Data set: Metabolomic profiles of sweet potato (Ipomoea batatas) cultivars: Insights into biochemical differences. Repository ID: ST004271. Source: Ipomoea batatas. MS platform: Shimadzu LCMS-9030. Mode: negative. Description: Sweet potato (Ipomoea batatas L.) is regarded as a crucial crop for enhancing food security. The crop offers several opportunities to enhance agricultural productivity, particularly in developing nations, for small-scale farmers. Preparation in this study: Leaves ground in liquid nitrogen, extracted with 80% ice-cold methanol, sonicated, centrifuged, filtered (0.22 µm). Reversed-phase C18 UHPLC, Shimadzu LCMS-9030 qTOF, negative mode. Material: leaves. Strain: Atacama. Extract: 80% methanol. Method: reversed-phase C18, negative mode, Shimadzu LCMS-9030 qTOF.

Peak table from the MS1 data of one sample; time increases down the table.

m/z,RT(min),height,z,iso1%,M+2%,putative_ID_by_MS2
277.1540,6.95,1.7e4,-,-,-,
277.2176,6.95,9.4e3,-,-,-,
595.1627,6.95,4.9e3,-,-,-,
555.2858,6.95,1.4e5,1,30,11,C25H47O11S-
571.2902,6.97,1.7e4,-,-,-,LPI 16:0; C25H49O12P [M-H]-
505.3117,6.98,6.7e3,-,-,-,
572.2941,6.98,5.7e3,1,26,-,
433.2371,6.99,2.0e5,1,23,-,C21H38O7P-
879.4820,6.99,2.2e4,1,50,15,
952.5709,6.99,5.1e3,-,-,-,
867.4823,6.99,5.1e3,1,53,15,C42H77O14P2-
533.1626,6.99,4.5e3,1,41,-,
504.3106,7.00,2.0e4,-,-,-,C25H47NO7P-
513.2245,7.00,1.0e4,1,29,-,C23H39NaO9P-
435.2430,7.00,8.3e3,-,-,-,
445.7285,7.01,4.7e3,-,-,-,
545.1626,7.01,4.8e4,1,37,-,
325.1848,7.01,2.2e4,1,20,-,
949.4853,7.01,9.5e3,1,53,-,
555.1617,7.01,4.7e3,-,-,-,
915.5032,7.03,2.7e4,1,50,-,
927.5033,7.04,1.4e4,1,54,-,
481.7717,7.05,6.2e3,-,-,-,
481.6927,7.05,5.0e3,-,-,-,
963.5245,7.06,9.0e4,1,53,-,C44H85O18P2-
481.5416,7.06,6.1e3,2,77,-,
481.7487,7.06,7.5e3,-,-,-,
482.1534,7.06,4.9e3,-,-,-,
481.2586,7.07,7.0e5,1,44,-,LPG 16:1; C22H43O9P [M-H]-
581.1839,7.07,7.2e4,1,37,-,
985.5065,7.07,1.6e4,1,51,-,
549.2459,7.07,1.6e4,1,30,-,
459.2529,7.07,1.4e4,-,-,-,
481.8279,7.07,5.6e3,-,-,-,
481.8493,7.07,5.3e3,-,-,-,
481.5762,7.08,5.9e3,2,78,-,
481.8012,7.08,5.4e3,-,-,-,
481.8790,7.08,5.3e3,-,-,-,
600.1581,7.08,4.3e3,-,-,-,
452.2793,7.08,6.1e3,-,-,-,
482.2311,7.08,4.5e3,3,61,-,
564.3320,7.09,7.0e4,1,31,-,LPC 18:2; C26H50NO7P [M+HCOO]-
481.1770,7.10,1.1e4,-,-,-,
989.5372,7.11,5.3e3,-,-,-,
917.5161,7.12,8.3e3,-,-,-,
481.1516,7.12,5.2e3,2,58,-,
965.5388,7.12,5.6e4,1,45,-,
407.2213,7.12,1.5e4,1,22,-,
987.5203,7.12,1.0e4,1,49,-,
481.1851,7.12,4.5e3,-,-,-,
481.2086,7.13,4.9e3,-,-,-,
483.2736,7.13,4.8e5,1,25,5,
583.1976,7.14,3.9e4,1,34,14,
583.3036,7.16,2.2e4,1,24,-,
597.3060,7.18,4.2e4,1,31,-,LPI 18:1; C27H51O12P [M-H]-
551.2611,7.19,1.2e4,1,25,-,
409.2368,7.19,9.5e3,-,-,-,
661.2775,7.21,8.6e3,-,-,-,
547.3055,7.21,6.4e4,1,31,-,
581.3015,7.21,1.9e5,1,32,-,
929.5185,7.23,4.4e3,1,53,-,
280.1767,7.24,5.7e3,-,-,-,
953.5160,7.25,9.3e3,-,-,-,
966.5868,7.25,7.0e3,-,-,-,
881.4975,7.25,4.5e3,-,-,-,
931.5341,7.26,9.2e3,1,47,15,
608.0949,7.27,5.6e3,-,-,-,
954.5199,7.27,5.0e3,1,34,-,
566.1526,7.27,1.6e4,1,37,43,
547.1783,7.28,1.3e5,1,36,12,
917.4955,7.28,3.0e4,1,48,-,
448.7173,7.28,4.6e3,-,-,-,
545.1828,7.29,7.6e3,1,43,-,
978.4364,7.29,4.5e3,1,66,32,
447.9666,7.29,7.6e3,-,-,-,
447.8012,7.30,1.0e4,-,-,-,
447.8947,7.30,9.0e3,-,-,-,
588.1804,7.30,7.2e3,1,38,-,
448.7653,7.30,4.7e3,-,-,-,
447.6242,7.30,9.6e3,-,-,-,
447.8231,7.30,9.6e3,1,43,-,
447.9193,7.30,7.0e3,-,-,-,
447.5655,7.30,5.7e3,-,-,-,
448.2563,7.31,4.7e5,1,19,3,
279.1689,7.31,4.4e4,1,21,-,
545.2300,7.31,1.0e4,-,-,-,
447.8496,7.31,9.7e3,-,-,-,
529.2349,7.31,5.1e3,1,34,-,
448.6190,7.31,4.8e3,-,-,-,
447.2533,7.31,8.0e5,-,-,-,C22H40O7P-
895.5134,7.31,8.9e4,1,50,16,
377.1434,7.31,1.5e4,-,-,-,
530.1755,7.31,9.8e3,1,39,-,
447.5250,7.31,9.7e3,-,-,-,
279.2333,7.32,2.5e4,1,21,-,
447.9418,7.32,7.7e3,-,-,-,
447.6484,7.32,7.7e3,-,-,-,
448.6915,7.32,6.5e3,3,41,-,
478.2949,7.32,1.6e4,1,29,-,C23H45NO7P-
447.6979,7.32,1.2e4,-,-,-,
447.8712,7.32,8.0e3,-,-,-,
448.0147,7.32,7.8e3,2,46,-,
448.7413,7.32,6.4e3,1,47,-,
447.7767,7.32,1.1e4,3,74,-,
447.5936,7.32,8.7e3,-,-,-,
447.9901,7.32,6.7e3,1,36,-,
378.1456,7.32,4.9e3,-,-,-,
509.2895,7.32,4.8e3,1,30,-,
448.0404,7.33,8.4e3,2,41,-,
448.6660,7.33,5.2e3,-,-,-,
447.6716,7.33,1.0e4,-,-,-,
448.7932,7.34,5.7e3,-,-,-,
919.5019,7.34,5.2e3,-,-,-,
280.1737,7.35,8.7e3,-,-,-,
515.2404,7.36,2.9e4,-,-,-,
396.1174,7.36,7.1e3,1,32,42,
448.0139,7.36,6.7e3,-,-,-,
435.2526,7.37,2.1e4,1,23,5,
339.2005,7.37,2.1e4,1,25,8,
516.2437,7.38,7.7e3,-,-,-,
610.0924,7.38,5.6e3,1,26,-,
280.1710,7.41,5.6e3,-,-,-,
522.1649,7.41,1.1e4,-,-,-,
869.4977,7.42,4.1e4,1,47,16,
521.1626,7.42,3.2e4,-,-,-,
447.5590,7.42,6.4e3,-,-,-,
540.1369,7.43,4.9e3,1,35,-,
891.4797,7.43,1.7e4,1,50,-,
421.2372,7.44,4.8e5,1,24,-,C20H38O7P-
461.2683,7.44,2.8e4,1,27,-,
843.4822,7.44,9.7e3,1,47,-,C40H77O14P2-
519.2143,7.45,4.4e3,-,-,-,
605.2425,7.45,5.2e3,1,44,-,
865.4640,7.47,4.5e3,-,-,-,
968.6021,7.47,6.2e3,1,56,19,
877.4043,7.49,7.0e3,1,55,-,
819.5288,7.50,2.4e4,1,52,-,
489.2245,7.51,1.2e4,-,-,-,C21H39NaO9P-
566.3478,7.51,1.6e4,1,34,-,LPC 18:1; C26H52NO7P [M+HCOO]-
353.2495,7.55,4.5e3,1,25,-,
255.1718,7.58,6.0e3,-,-,-,
423.2526,7.59,2.9e5,1,23,-,
523.1774,7.59,9.7e3,1,33,21,
491.2402,7.60,1.4e4,-,-,-,C21H41NaO9P-
398.1331,7.60,9.1e3,1,36,-,
255.1757,7.60,5.7e3,-,-,-,
425.2588,7.60,1.2e4,-,-,-,
715.3719,7.60,8.7e3,1,45,-,
642.3976,7.61,9.0e3,1,48,22,
379.1589,7.61,1.8e4,1,35,10,
809.4998,7.61,9.1e3,1,52,47,
466.1674,7.62,5.4e3,1,35,-,
281.1813,7.75,5.5e3,-,-,-,
831.5053,7.76,9.0e3,-,-,-,C43H77O13P [M-H]-
517.2560,7.76,1.4e4,1,28,8,C23H43NaO9P-
449.2683,7.77,2.7e5,1,25,5,C22H42O7P-
549.1940,7.77,8.4e3,1,36,22,
832.5087,7.79,4.4e3,-,-,-,
509.2895,7.79,5.1e3,-,-,-,
442.1674,7.83,5.0e3,1,33,12,
594.3971,7.83,6.8e3,1,48,15,
374.1330,7.83,6.2e3,-,-,-,
356.1611,7.83,5.2e3,1,26,-,
355.1588,7.84,1.3e4,-,-,-,
381.1746,7.97,8.1e3,-,-,-,
619.2579,8.00,1.6e4,1,43,-,
468.1832,8.01,8.1e3,1,37,-,
913.5921,8.01,4.4e3,1,58,-,
116.9280,8.02,1.1e4,-,-,-,
144.9232,8.02,6.5e3,-,-,-,
959.5978,8.02,3.8e4,1,56,19,
949.5690,8.02,1.2e4,1,60,53,
100.9332,8.02,9.8e3,-,-,-,
475.2842,8.03,2.5e4,1,29,7,
515.2791,8.03,1.2e4,-,-,-,
707.4676,8.03,8.2e3,-,-,-,C40H68O8P-
311.2020,8.03,4.9e3,1,25,-,
838.4888,8.03,4.6e3,-,-,-,
683.4675,8.04,3.0e4,1,43,11,C38H69O8P [M-H]-
115.9204,8.04,1.3e4,-,-,-,
134.8944,8.04,7.0e3,-,-,-,
837.4852,8.05,8.4e3,-,-,-,
409.3120,8.05,5.6e3,-,-,-,
473.2837,8.10,3.4e4,1,33,-,
443.2483,8.10,6.3e3,1,44,-,
479.2252,8.11,5.1e3,-,-,-,
591.2628,8.13,4.4e4,1,40,10,
705.4518,8.37,6.5e3,-,-,-,
409.3122,8.49,6.7e3,1,31,-,
776.5470,8.49,8.0e3,1,51,-,
786.5758,8.50,1.4e4,1,49,-,C43H80NO11-
872.5224,8.51,7.8e3,1,61,-,
669.4518,8.54,8.5e3,-,-,-,PA 34:3; C37H67O8P [M-H]-
383.1902,8.59,7.6e3,1,33,-,
477.2996,8.64,8.7e3,-,-,-,
736.4944,8.70,6.0e3,-,-,-,C41H72NO8P [M-H]-
409.3121,8.90,5.6e4,1,34,5,
821.5443,8.92,1.1e4,1,50,-,
691.4361,9.04,6.9e3,-,-,-,C39H64O8P-
695.4672,9.17,9.7e3,-,-,-,PA 36:4; C39H69O8P [M-H]-
